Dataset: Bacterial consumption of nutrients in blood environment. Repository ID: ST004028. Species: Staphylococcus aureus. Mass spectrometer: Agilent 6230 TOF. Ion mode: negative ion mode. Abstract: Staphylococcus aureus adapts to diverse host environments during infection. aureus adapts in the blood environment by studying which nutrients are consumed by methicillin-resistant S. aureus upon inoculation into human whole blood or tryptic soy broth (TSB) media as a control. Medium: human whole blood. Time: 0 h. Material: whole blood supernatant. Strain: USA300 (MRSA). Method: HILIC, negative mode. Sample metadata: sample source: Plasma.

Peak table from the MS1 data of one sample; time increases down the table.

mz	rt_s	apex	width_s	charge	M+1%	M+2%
549.166	255	2.9e4	14	1	29	-
850.556	255	2.1e4	32	-	-	-
254.957	255	1.1e4	10	-	-	-
348.166	255	9.9e3	33	-	-	-
351.056	255	7.8e3	8	-	-	-
333.060	255	7.6e3	28	-	-	-
375.185	255	7.0e3	20	-	-	-
291.932	256	1.7e4	14	-	-	-
189.007	256	1.2e4	14	-	-	-
147.972	256	1.0e4	69	-	-	-
378.211	256	7.5e3	16	-	-	-
411.153	256	7.2e3	35	-	-	-
257.050	256	6.6e3	12	-	-	-
256.932	257	1.4e4	6	-	-	-
514.892	257	6.1e3	139	-	-	-
111.855	258	1.2e4	10	-	-	-
225.058	258	7.3e3	6	-	-	-
245.031	258	7.1e3	43	-	-	-
172.945	258	6.4e3	12	-	-	-
633.324	259	2.2e4	41	1	40	-
283.007	259	1.3e4	20	-	-	-
918.524	259	7.0e3	11	-	-	-
366.164	259	6.8e3	13	-	-	-
910.515	259	6.3e3	21	-	-	-
489.126	259	6.3e3	43	-	-	-
277.906	259	6.1e3	16	-	-	-
372.904	260	2.3e4	49	-	-	-
852.570	260	1.8e4	34	1	56	-
279.142	260	9.6e3	17	-	-	-
364.172	261	1.2e4	17	-	-	-
299.925	261	8.4e3	42	-	-	-
219.006	261	6.6e3	23	-	-	-
369.103	261	6.6e3	14	-	-	-
912.518	261	6.4e3	31	1	55	-
894.546	262	2.6e4	32	1	52	-
819.543	262	1.8e4	44	-	-	-
962.530	262	1.1e4	31	1	57	-
356.908	262	9.9e3	7	-	-	-
102.998	262	7.1e3	8	-	-	-
202.098	262	6.8e3	11	-	-	-
877.504	262	6.8e3	45	-	-	-
884.517	263	1.6e4	32	-	-	-
124.978	263	1.2e4	15	-	-	-
391.186	263	9.3e3	46	-	-	-
952.504	263	8.9e3	31	-	-	-
944.485	263	6.2e3	38	-	-	-
1022.493	264	1.1e4	32	1	64	-
362.949	264	6.4e3	18	-	-	-
328.044	265	1.8e4	9	-	-	-
886.526	265	1.3e4	39	-	-	-
954.512	265	8.1e3	41	-	-	-
358.192	265	6.6e3	6	-	-	-
525.243	266	1.3e4	23	-	-	-
301.075	267	1.1e4	56	-	-	-
99.970	267	1.0e4	76	-	-	-
410.176	267	6.9e3	33	-	-	-
405.228	267	6.5e3	9	-	-	-
215.920	267	6.2e3	20	-	-	-
896.559	268	1.4e4	35	-	-	-
800.542	268	1.3e4	33	1	62	-
855.583	268	8.0e3	31	-	-	-
828.572	269	4.2e4	37	1	48	-
208.946	269	4.0e4	5	-	-	-
143.981	269	3.2e4	88	-	-	-
231.988	269	8.9e3	9	-	-	-
296.890	269	6.8e3	27	-	-	-
514.323	270	3.5e4	10	-	-	-
217.025	270	1.5e4	18	-	-	-
229.997	270	1.4e4	7	-	-	-
264.936	270	1.3e4	23	-	-	-
145.975	271	3.9e4	76	-	-	-
565.321	271	1.7e4	10	1	41	-
897.563	271	7.1e3	37	-	-	-
271.062	271	7.0e3	24	-	-	-
276.925	272	1.9e4	5	-	-	-
854.576	272	1.3e4	49	-	-	-
270.053	272	1.3e4	61	-	-	-
929.510	272	6.8e3	40	-	-	-
300.065	273	2.2e4	69	-	-	-
237.958	273	1.9e4	10	-	-	-
176.043	273	1.5e4	85	-	-	-
111.857	273	1.3e4	24	-	-	-
820.548	273	1.2e4	48	-	-	-
830.585	273	1.1e4	56	-	-	-
861.521	273	9.7e3	39	-	-	-
90.127	273	9.1e3	11	-	-	-
1037.984	273	8.5e3	13	-	-	-
164.956	273	8.4e3	97	-	-	-
224.505	273	6.6e3	6	-	-	-
794.531	274	2.4e4	42	-	-	-
187.008	274	1.9e4	74	-	-	-
1022.510	274	1.1e4	22	1	63	-
154.971	274	9.6e3	13	-	-	-
101.967	274	7.0e3	65	-	-	-
878.521	274	6.1e3	19	-	-	-
793.532	275	2.2e4	41	-	-	-
151.050	275	2.2e4	57	-	-	-
938.532	275	1.7e4	37	-	-	-
186.002	275	1.2e4	70	-	-	-
283.010	275	1.2e4	8	-	-	-
539.138	275	1.1e4	12	-	-	-
887.532	275	8.6e3	41	-	-	-
225.057	275	7.1e3	14	-	-	-
158.990	276	2.4e4	154	-	-	-
248.044	276	1.1e4	24	-	-	-
860.517	277	2.0e4	36	-	-	-
360.986	277	1.6e4	42	-	-	-
928.505	277	1.4e4	36	-	-	-
256.946	277	1.2e4	15	-	-	-
252.016	277	1.2e4	65	-	-	-
862.520	277	1.0e4	39	-	-	-
795.534	277	9.8e3	41	-	-	-
344.149	277	8.5e3	11	-	-	-
1006.520	277	7.9e3	39	-	-	-
930.508	277	7.2e3	42	-	-	-
407.161	277	6.3e3	12	-	-	-
256.950	278	1.2e4	15	-	-	-
939.537	278	1.0e4	37	1	52	-
271.061	278	8.5e3	10	-	-	-
183.004	278	7.0e3	11	-	-	-
275.945	279	1.7e4	51	-	-	-
254.961	280	2.4e4	46	-	-	-
276.934	280	2.0e4	17	-	-	-
132.012	280	1.6e4	9	-	-	-
294.933	280	1.4e4	13	-	-	-
334.932	280	1.4e4	42	-	-	-
872.555	280	9.9e3	42	-	-	-
259.042	280	8.3e3	70	-	-	-
442.214	280	7.0e3	16	-	-	-
293.046	281	3.7e4	17	-	-	-
329.088	281	3.5e4	14	-	-	-
336.927	281	2.2e4	65	-	-	-
279.071	281	1.9e4	41	-	-	-
159.064	281	1.6e4	62	-	-	-
230.000	281	1.5e4	10	-	-	-
160.965	281	1.4e4	137	-	-	-
312.092	281	9.7e3	13	-	-	-
224.039	282	1.0e4	11	-	-	-
996.492	282	7.2e3	34	-	-	-
1094.475	283	1.1e4	10	1	64	-
120.037	283	1.0e4	66	-	-	-
1116.462	283	9.5e3	11	1	62	-
283.005	284	1.1e4	6	-	-	-
379.153	284	8.1e3	35	-	-	-
1138.441	284	7.6e3	10	-	-	-
162.958	284	7.3e3	11	-	-	-
218.964	285	2.0e4	11	-	-	-
88.004	285	1.1e4	85	-	-	-
311.039	285	8.7e3	8	-	-	-
226.048	285	8.3e3	20	-	-	-
170.944	286	2.6e4	48	-	-	-
269.130	286	8.1e3	25	-	-	-
138.018	288	1.3e4	100	-	-	-
124.987	288	1.2e4	12	-	-	-
517.255	288	1.1e4	27	-	-	-
172.949	288	9.0e3	37	-	-	-
294.058	288	6.8e3	21	-	-	-
265.043	288	6.4e3	7	-	-	-
204.968	289	2.0e4	40	-	-	-
148.969	289	1.2e4	89	-	-	-
306.918	289	8.5e3	24	-	-	-
348.928	289	7.5e3	10	-	-	-
293.047	290	4.1e4	29	-	-	-
102.957	290	3.8e4	81	-	-	-
154.972	290	1.3e4	16	-	-	-
238.937	290	1.2e4	7	-	-	-
225.057	290	6.8e3	8	-	-	-
362.955	290	6.1e3	18	-	-	-
129.975	291	2.5e4	41	-	-	-
224.950	291	2.3e4	65	-	-	-
223.044	291	1.5e4	48	-	-	-
104.954	291	1.5e4	78	-	-	-
206.959	291	1.3e4	24	-	-	-
172.947	291	1.0e4	11	-	-	-
90.124	291	1.0e4	16	-	-	-
238.086	291	6.8e3	39	-	-	-
505.331	292	2.6e4	41	1	48	-
153.974	292	1.4e4	20	-	-	-
306.920	292	9.4e3	9	-	-	-
460.328	292	8.8e3	67	-	-	-
699.476	292	8.4e3	44	1	66	-
400.909	292	7.9e3	66	-	-	-
128.965	292	6.1e3	13	-	-	-
264.937	293	1.5e4	23	-	-	-
286.027	293	1.2e4	15	-	-	-
1037.990	293	8.5e3	27	-	-	-
313.162	293	8.3e3	7	-	-	-
813.470	294	4.1e4	17	1	61	22
649.512	294	3.9e4	30	1	47	11
220.958	294	2.0e4	66	-	-	-
218.960	294	1.9e4	14	-	-	-
103.976	294	1.4e4	25	-	-	-
118.925	294	1.3e4	32	-	-	-
316.946	294	1.3e4	31	-	-	-
238.934	294	1.2e4	27	-	-	-
677.543	294	1.2e4	31	1	50	-
138.861	294	1.0e4	41	-	-	-
805.572	294	9.8e3	40	-	-	-
629.381	294	9.6e3	37	1	55	-
403.262	294	7.4e3	52	-	-	-
177.062	294	6.5e3	20	-	-	-
332.925	295	8.5e3	31	-	-	-
121.943	296	1.5e4	99	-	-	-
219.003	296	7.8e3	11	-	-	-
541.140	296	6.7e3	11	-	-	-
294.063	296	6.7e3	11	-	-	-
519.170	296	6.5e3	11	-	-	-
235.956	297	2.6e4	52	-	-	-
735.453	297	2.4e4	41	1	57	64
327.145	297	1.4e4	15	-	-	-
146.922	297	1.2e4	11	-	-	-
230.012	297	1.2e4	12	-	-	-
137.005	297	1.1e4	53	-	-	-
271.954	297	9.6e3	32	-	-	-
268.904	297	8.4e3	54	-	-	-
219.068	297	8.2e3	8	-	-	-
348.923	297	7.7e3	23	-	-	-
539.139	298	1.1e4	10	-	-	-
488.208	298	8.4e3	29	-	-	-
232.055	298	8.3e3	28	-	-	-
251.097	298	8.2e3	15	-	-	-
259.039	298	6.3e3	8	-	-	-
90.121	299	8.9e3	9	-	-	-
440.120	300	1.3e4	13	-	-	-
539.239	300	9.5e3	9	-	-	-
303.924	300	9.4e3	6	-	-	-
374.905	300	7.5e3	44	-	-	-
432.893	300	7.2e3	11	-	-	-
276.919	301	2.2e4	10	-	-	-
111.864	301	1.2e4	11	-	-	-
255.053	301	6.9e3	13	-	-	-
301.926	302	1.7e4	19	-	-	-
769.177	302	1.1e4	10	-	-	-
256.940	302	1.0e4	11	-	-	-
299.924	302	8.5e3	20	-	-	-
889.589	302	8.2e3	12	-	-	-
847.193	302	6.9e3	8	-	-	-
319.917	302	2.9e4	18	-	-	-
268.007	302	2.9e4	14	-	-	-
779.206	302	2.4e4	11	1	35	-
362.101	302	2.3e4	11	-	-	-
189.990	302	2.3e4	13	-	-	-
665.213	302	1.9e4	12	1	34	-
763.476	302	1.8e4	30	1	36	-
271.068	302	1.6e4	28	-	-	-
326.122	302	1.6e4	16	-	-	-
216.919	302	1.6e4	16	-	-	-
221.991	302	1.5e4	11	-	-	-
345.011	302	1.0e4	7	-	-	-
1094.474	302	9.7e3	10	1	54	-
262.054	302	9.2e3	31	-	-	-
137.892	302	8.8e3	16	-	-	-
282.074	302	8.4e3	8	-	-	-
1116.456	302	8.2e3	7	-	-	-
366.986	302	7.1e3	5	-	-	-
117.018	302	7.0e3	21	-	-	-
318.925	302	6.5e3	12	-	-	-
1138.439	302	6.3e3	5	-	-	-
294.916	303	3.1e4	18	-	-	-
389.121	303	2.6e4	10	-	-	-
820.232	303	1.2e4	9	-	-	-
252.008	303	1.1e4	12	-	-	-
239.057	303	1.1e4	11	-	-	-
364.101	303	1.0e4	8	-	-	-
303.921	303	9.0e3	11	-	-	-
216.028	303	8.9e3	49	-	-	-
218.017	303	8.0e3	10	-	-	-
129.019	303	8.0e3	15	-	-	-
309.105	304	1.2e4	12	-	-	-
346.075	304	9.3e3	17	-	-	-
405.114	304	6.9e3	13	-	-	-
200.019	305	3.9e4	13	-	-	-
266.079	305	3.6e4	11	-	-	-
798.249	305	2.9e4	9	1	35	-
317.922	305	2.3e4	21	-	-	-
307.993	305	2.1e4	10	-	-	-
135.894	305	2.1e4	25	-	-	-
309.031	305	1.7e4	11	-	-	-
174.076	305	1.5e4	10	-	-	-
442.074	305	1.3e4	8	-	-	-
321.914	305	1.1e4	17	-	-	-
728.209	305	9.9e3	13	-	-	-
174.984	305	9.3e3	10	-	-	-
997.236	305	8.4e3	8	-	-	-
380.088	305	8.2e3	7	-	-	-
364.192	305	7.8e3	10	-	-	-
878.190	305	7.7e3	7	-	-	-
856.209	305	6.8e3	7	-	-	-
800.267	305	6.8e3	11	-	-	-
286.070	305	6.5e3	6	-	-	-
286.145	305	6.3e3	6	-	-	-
176.052	306	2.0e4	15	-	-	-
288.058	306	1.9e4	11	-	-	-
306.007	306	1.6e4	13	-	-	-
263.999	306	1.5e4	16	-	-	-
270.059	306	1.3e4	11	-	-	-
333.065	306	1.2e4	22	-	-	-
203.078	306	1.1e4	7	-	-	-
124.974	306	1.1e4	13	-	-	-
265.065	307	3.6e4	8	-	-	-
383.125	307	1.2e4	9	-	-	-
250.091	307	6.5e3	8	-	-	-
71.014	307	6.2e3	6	-	-	-
231.945	308	3.0e4	8	-	-	-
164.070	308	2.2e4	16	-	-	-
478.067	308	1.6e4	7	-	-	-
456.088	308	1.3e4	6	-	-	-
405.232	308	9.7e3	9	-	-	-
332.107	308	7.8e3	7	-	-	-
247.090	308	7.4e3	9	-	-	-
381.008	308	7.1e3	6	-	-	-
726.217	308	6.7e3	9	-	-	-
514.064	309	1.1e4	6	-	-	-
248.048	310	2.0e4	15	-	-	-
492.083	310	2.0e4	5	-	-	-
180.064	310	1.9e4	9	-	-	-
470.106	310	1.6e4	7	-	-	-
190.069	310	1.4e4	16	-	-	-
1049.719	310	1.2e4	12	1	70	-
302.129	310	8.3e3	11	-	-	-
298.092	310	7.1e3	9	-	-	-
834.247	310	6.9e3	9	-	-	-
330.117	311	3.5e4	12	-	-	-
762.472	311	3.0e4	31	-	-	-
234.990	311	2.5e4	20	-	-	-
215.030	311	1.7e4	9	-	-	-
279.991	311	1.4e4	6	-	-	-
226.060	311	1.3e4	7	-	-	-
157.976	311	8.8e3	24	-	-	-
130.955	311	8.5e3	12	-	-	-
745.539	311	8.4e3	8	-	-	-
524.307	311	7.5e3	8	-	-	-
573.488	311	7.4e3	18	-	-	-
204.004	312	2.6e4	12	-	-	-
371.086	312	1.8e4	6	-	-	-
216.035	312	1.5e4	8	-	-	-
282.019	312	1.4e4	8	-	-	-
395.024	312	1.3e4	7	-	-	-
304.020	312	1.1e4	14	-	-	-
310.102	312	1.1e4	10	-	-	-
206.001	312	9.3e3	7	-	-	-
375.030	312	8.6e3	6	-	-	-
361.143	312	8.1e3	8	-	-	-
903.606	312	6.3e3	5	-	-	-
512.271	313	2.4e4	11	-	-	-
165.019	313	1.7e4	20	-	-	-
448.226	313	1.6e4	9	-	-	-
812.266	313	1.3e4	12	-	-	-
194.048	313	1.3e4	8	-	-	-
129.024	313	9.2e3	5	-	-	-
534.259	313	9.0e3	5	-	-	-
277.148	313	7.3e3	5	-	-	-
484.118	314	3.3e4	5	-	-	-
359.045	314	3.0e4	5	-	-	-
184.019	314	2.8e4	8	-	-	-
697.114	314	2.6e4	6	-	-	-
486.252	314	2.0e4	9	-	-	-
719.097	314	1.8e4	6	-	-	-
320.011	314	1.8e4	8	-	-	-
244.023	314	1.8e4	13	-	-	-
522.072	314	1.6e4	6	-	-	-
544.055	314	1.4e4	5	-	-	-
192.027	314	1.1e4	8	-	-	-
500.095	314	1.0e4	4	-	-	-
435.046	314	9.7e3	4	-	-	-
322.006	315	3.8e4	8	-	-	-
521.260	315	3.6e4	7	-	-	-
122.969	315	3.3e4	13	-	-	-
295.104	315	2.7e4	10	-	-	-
231.932	315	2.5e4	7	-	-	-
230.010	315	2.4e4	16	-	-	-
636.324	315	2.1e4	8	1	44	-
408.176	315	1.8e4	9	-	-	-
417.075	315	1.5e4	18	-	-	-
176.087	315	1.3e4	8	-	-	-
304.015	315	1.2e4	7	-	-	-
846.566	315	1.2e4	6	-	-	-
266.005	315	1.1e4	8	-	-	-
848.606	315	8.7e3	4	-	-	-
385.165	315	8.4e3	7	-	-	-
279.139	316	3.1e4	10	-	-	-
130.086	316	1.6e4	13	-	-	-
571.303	316	1.4e4	7	-	-	-
585.313	316	1.2e4	7	-	-	-
554.256	316	1.1e4	5	-	-	-
111.859	316	1.1e4	10	-	-	-
103.002	316	8.7e3	16	-	-	-
747.545	316	8.3e3	8	-	-	-
378.194	317	3.8e4	10	-	-	-
368.169	317	3.4e4	6	-	-	-
314.102	317	3.1e4	11	-	-	-
388.170	317	2.9e4	7	-	-	-
477.255	317	2.7e4	6	-	-	-
283.086	317	2.5e4	4	-	-	-
398.166	317	1.8e4	7	-	-	-
284.090	317	1.5e4	6	-	-	-
399.195	317	9.1e3	6	-	-	-
523.235	318	3.7e4	7	-	-	-
225.079	318	3.2e4	4	-	-	-
379.171	318	2.7e4	9	-	-	-
